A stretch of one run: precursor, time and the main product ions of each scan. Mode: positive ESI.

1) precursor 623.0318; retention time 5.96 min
269.922:4 289.929:6 290.915:4 329.947:4 331.943:11 351.950:7 353.947:4 373.957:5 393.963:20 413.970:13 415.967:13 455.983:19 457.978:6 475.989:23 477.984:34 478.986:4 540.004:89 541.005:11 558.015:31 623.032:100

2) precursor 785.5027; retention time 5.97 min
107.054:5 121.072:5 133.074:6 135.089:14 147.090:9 161.107:6 175.052:16 217.174:8 259.152:7 431.287:5 467.273:33 468.276:9 485.277:8 503.274:17 504.281:5 517.294:5 689.456:7 707.467:15 708.470:11 782.470:6 783.485:100 785.495:23

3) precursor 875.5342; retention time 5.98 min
365.188:2 371.208:5 372.212:1 467.271:2 499.210:1 527.294:27 528.302:10 529.306:2 543.291:4 544.296:3 545.310:1 546.300:1 686.619:1 815.511:2 816.513:1 872.522:2 873.516:17 875.534:100

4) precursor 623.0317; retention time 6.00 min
289.928:5 331.943:8 351.950:5 353.946:4 393.963:15 413.970:13 415.965:10 455.982:17 457.979:4 475.989:19 477.985:30 478.982:4 540.004:84 541.005:9 558.015:27 623.032:100

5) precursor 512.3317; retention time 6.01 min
75.008:13 88.005:39 96.047:12 98.951:88 104.075:13 106.017:30 154.985:93 172.996:28 185.992:11 204.089:13 306.303:27 324.317:19 327.314:35 338.291:12 402.254:100 403.254:28 404.284:12 407.281:12 425.297:23 460.309:12 478.324:21 510.303:11

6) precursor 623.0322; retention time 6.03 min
289.929:4 331.944:8 351.951:6 353.946:4 393.963:13 413.971:10 415.966:10 455.984:13 457.979:5 475.989:14 477.985:26 540.004:72 541.008:8 558.014:27 623.032:100

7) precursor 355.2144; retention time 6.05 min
133.037:3 143.058:4 145.037:4 145.074:4 147.090:2 155.059:6 157.076:5 168.070:2 169.078:5 181.079:5 182.085:3 183.095:4 197.075:7 197.111:6 207.096:4 225.108:35 243.121:9 253.178:3 281.175:4 285.134:13 353.198:34 355.214:100

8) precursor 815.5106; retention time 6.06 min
175.052:1 353.201:3 354.202:1 416.232:1 485.283:18 486.288:5 487.290:1 813.495:2 815.511:100

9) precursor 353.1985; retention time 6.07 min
91.020:1 105.039:2 117.037:1 119.057:1 131.056:1 157.077:1 159.008:1 159.091:1 169.075:1 171.093:1 185.071:1 194.076:2 195.082:2 196.073:1 203.081:3 204.085:1 211.127:1 227.037:1 279.071:1 337.133:1 338.139:1 353.199:100

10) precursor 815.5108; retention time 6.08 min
135.089:1 147.090:1 175.052:3 241.141:1 353.198:6 354.203:1 416.227:1 416.731:1 485.284:25 486.287:7 487.288:2 813.492:2 815.512:100

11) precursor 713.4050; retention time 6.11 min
337.166:6 339.183:8 353.198:9 397.191:82 398.195:20 399.198:3 713.405:100

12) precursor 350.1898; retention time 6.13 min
95.052:5 105.037:5 107.054:6 119.056:9 121.072:9 123.051:65 124.055:7 133.073:9 135.054:5 137.069:7 147.091:7 179.120:85 180.124:14 185.068:8 194.075:29 203.081:29 275.185:5 293.198:100 294.201:22 331.251:15 337.137:6 350.191:12

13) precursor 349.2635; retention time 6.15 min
95.052:6 105.038:7 107.053:9 109.033:12 119.055:9 121.072:7 123.051:100 124.054:9 133.073:8 135.053:12 137.069:12 147.090:7 149.106:6 179.120:55 180.123:6 185.069:6 194.075:14 203.080:9 293.197:86 294.201:12 331.250:10 349.263:83

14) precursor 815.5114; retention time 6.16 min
349.264:4 353.198:5 467.273:2 468.279:2 485.284:48 486.288:14 487.290:2 783.485:1 813.494:2 815.512:100

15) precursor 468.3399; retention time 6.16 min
75.007:4 85.066:4 98.951:21 123.987:3 142.000:3 154.985:13 172.998:8 294.302:100 295.305:21 312.314:24 313.318:6 327.314:10 392.285:6 425.295:7 448.314:5 466.325:11

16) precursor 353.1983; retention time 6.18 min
109.067:1 119.055:2 121.073:2 131.057:2 145.025:1 145.074:2 149.066:2 157.036:2 157.075:1 159.093:1 161.106:1 165.061:2 171.091:2 179.120:2 187.066:2 187.085:2 194.072:2 203.082:2 251.138:2 323.157:2 337.137:2 353.198:100

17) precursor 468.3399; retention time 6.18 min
154.985:6 294.302:100 295.305:20 312.314:24 313.318:5 392.284:6 448.313:5 466.324:8

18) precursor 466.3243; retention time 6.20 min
154.985:6 294.302:100 295.305:25 312.314:24 313.317:6 392.284:6 448.313:6 466.324:8

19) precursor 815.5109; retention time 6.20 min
349.264:4 353.199:7 483.269:3 485.283:78 486.287:25 487.289:5 813.494:11 815.510:100

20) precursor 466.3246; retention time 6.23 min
154.985:6 294.302:100 295.306:27 312.313:26 313.318:7 392.282:7 448.312:5 466.326:8

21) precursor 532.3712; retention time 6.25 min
86.061:4 104.075:21 146.955:7 473.296:100 474.299:26 475.302:4 532.371:15

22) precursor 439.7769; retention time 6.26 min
86.062:24 104.076:48 145.075:19 184.049:40 198.945:24 247.071:57 256.079:21 258.027:19 275.157:22 277.112:83 283.248:41 284.168:61 293.171:29 337.148:24 340.311:100 345.227:19 355.153:19 387.175:57 388.184:21 410.241:25 438.241:19 439.778:99

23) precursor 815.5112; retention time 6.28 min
353.199:3 354.203:1 485.284:24 486.288:8 487.291:1 813.496:3 815.511:100

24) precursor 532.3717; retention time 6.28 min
86.062:5 104.075:24 146.956:5 473.296:100 474.299:29 475.301:4 532.370:15

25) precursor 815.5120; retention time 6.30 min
353.199:4 354.203:1 485.284:30 486.288:9 487.290:2 815.512:100

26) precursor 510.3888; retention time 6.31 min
86.062:11 104.075:100 105.078:7 124.970:20 184.051:74 185.054:5 508.373:3 510.388:61

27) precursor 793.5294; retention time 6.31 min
127.085:11 133.074:12 135.089:23 147.090:11 153.101:18 175.052:100 176.056:12 177.067:12 184.051:82 215.087:18 217.176:11 227.087:13 255.123:15 259.154:29 415.220:27 433.231:38 434.232:15 449.299:26 465.258:44 466.265:17 689.459:16 707.469:17

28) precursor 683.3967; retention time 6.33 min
339.183:3 353.199:62 354.202:15 355.206:2 367.179:7 683.393:100

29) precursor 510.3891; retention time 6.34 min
86.061:10 104.075:100 105.078:6 124.971:23 166.040:4 184.051:78 508.379:5 510.389:64

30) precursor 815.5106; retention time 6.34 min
184.052:2 353.199:6 354.202:2 467.275:3 483.268:4 485.283:42 486.287:19 487.294:3 797.494:2 798.499:1 813.493:6 815.508:100

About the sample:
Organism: Sarcophyton glaucum
MS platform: maXis
Preparation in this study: Dried coral extracted with dichloromethane-methanol (1:1); reverse phase C18 LC, ESI positive, maXis QTOF; technical replicates and duplicate injections; internal standard added.
Latitude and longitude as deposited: 7.70 N, 134.56 E
Method: C18 reverse phase, ESI positive, maXis
Material: soft coral crude extract
Extract: dichloromethane-methanol (1:1)
Strain: S. glaucum clade F
Dataset: Sarcophyton coral samples from Palau
